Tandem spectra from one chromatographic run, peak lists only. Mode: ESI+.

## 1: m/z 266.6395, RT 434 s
86.0923 (529), 95.0877 (482), 97.0664 (681), 149.0303 (411), 154.9385 (435), 156.8888 (447), 158.0406 (423), 171.0399 (599), 171.9416 (470), 184.0676 (999), 205.0381 (494), 208.0118 (505), 210.9689 (564), 223.1176 (423), 228.9795 (811), 240.0993 (540), 245.1145 (540), 258.1362 (505)

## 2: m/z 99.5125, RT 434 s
79.0182 (155), 80.0506 (146), 85.0253 (224), 87.0038 (465), 88.0058 (530), 97.0093 (999), 97.0246 (293), 98.0065 (370)

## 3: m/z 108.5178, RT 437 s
77.9978 (154), 87.0043 (999), 95.0113 (207), 96.0097 (516)

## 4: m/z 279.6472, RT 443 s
86.0950 (173), 104.1059 (158), 113.9951 (69), 118.9204 (130), 124.9996 (184), 136.9294 (90), 139.0321 (95), 141.0358 (80), 162.9455 (77), 165.0544 (67), 166.0629 (113), 181.0270 (214), 184.0741 (702), 210.0869 (87), 240.0991 (999), 241.1009 (107), 252.1427 (68), 271.1454 (86)

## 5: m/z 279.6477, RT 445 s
86.0962 (132), 95.0849 (73), 104.1053 (160), 124.9998 (247), 128.9853 (50), 130.9999 (54), 136.9272 (70), 138.1032 (52), 162.9403 (73), 166.0598 (58), 167.0525 (47), 180.9560 (47), 184.0735 (460), 192.9578 (77), 195.9461 (55), 240.1010 (999), 255.0024 (77), 271.1456 (72)

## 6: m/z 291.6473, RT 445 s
86.0965 (244), 104.1048 (109), 112.9902 (108), 118.9167 (97), 124.9983 (275), 131.0013 (120), 136.9304 (103), 181.0329 (127), 184.0731 (463), 198.9670 (191), 203.1083 (189), 216.9771 (127), 233.1532 (306), 234.1559 (103), 240.0984 (666), 243.0480 (108), 249.1856 (999), 250.1889 (253)

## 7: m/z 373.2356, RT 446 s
85.0272 (103), 99.0266 (109), 117.0697 (91), 121.1022 (100), 140.0659 (139), 201.8600 (112), 203.0450 (94), 211.1076 (106), 243.1282 (112), 245.0370 (94), 285.8265 (103), 331.3014 (112), 341.1209 (109), 353.0859 (100), 362.2664 (94), 371.2142 (206), 371.2594 (144), 373.2322 (999)

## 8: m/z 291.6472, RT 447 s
86.0972 (212), 107.0818 (62), 124.0533 (81), 124.9991 (94), 161.0954 (188), 162.9498 (97), 176.0643 (80), 187.1127 (69), 198.1073 (77), 203.1087 (124), 216.9727 (62), 217.1244 (73), 233.1505 (255), 234.1571 (80), 240.0979 (274), 247.1293 (65), 249.1850 (999), 250.1881 (137)

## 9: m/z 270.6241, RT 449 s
83.0854 (211), 104.9993 (171), 118.9215 (240), 136.9316 (999), 154.9429 (504), 157.9744 (176), 159.0496 (201), 171.0354 (186), 172.9535 (446), 175.0483 (245), 191.1079 (186), 192.9583 (264), 197.0768 (225), 198.9463 (176), 210.9679 (196), 228.9732 (215), 240.0933 (196), 246.9875 (181)

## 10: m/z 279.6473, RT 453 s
86.0974 (261), 104.1068 (687), 109.1003 (87), 112.9913 (300), 118.9205 (193), 124.9998 (188), 131.0021 (145), 136.9310 (158), 162.9467 (308), 167.0464 (130), 180.9568 (200), 181.0284 (62), 184.0744 (999), 192.9556 (119), 198.9677 (70), 210.9687 (82), 240.0977 (391), 271.1419 (175)

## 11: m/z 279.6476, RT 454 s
81.0713 (376), 86.0958 (181), 104.1089 (380), 112.9928 (281), 118.9206 (178), 124.9999 (216), 136.9318 (245), 139.0296 (119), 151.1136 (117), 162.9455 (288), 167.0432 (150), 180.9585 (157), 184.0736 (999), 210.9763 (117), 216.9771 (197), 228.9829 (140), 240.0988 (224), 251.0852 (119)

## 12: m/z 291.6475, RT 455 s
91.0559 (286), 104.1064 (908), 112.9921 (366), 118.0857 (188), 119.0151 (243), 124.9981 (210), 142.9756 (239), 159.1184 (239), 162.9437 (319), 167.0443 (268), 184.0725 (999), 192.9615 (597), 208.0055 (199), 216.9879 (195), 240.0957 (261), 244.0216 (243), 264.1375 (463), 283.1436 (275)

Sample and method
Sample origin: Homo sapiens
MS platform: maXis 4G
Preparation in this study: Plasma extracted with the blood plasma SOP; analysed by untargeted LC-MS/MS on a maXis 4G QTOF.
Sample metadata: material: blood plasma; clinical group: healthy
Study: Nobel twin study blood plasma
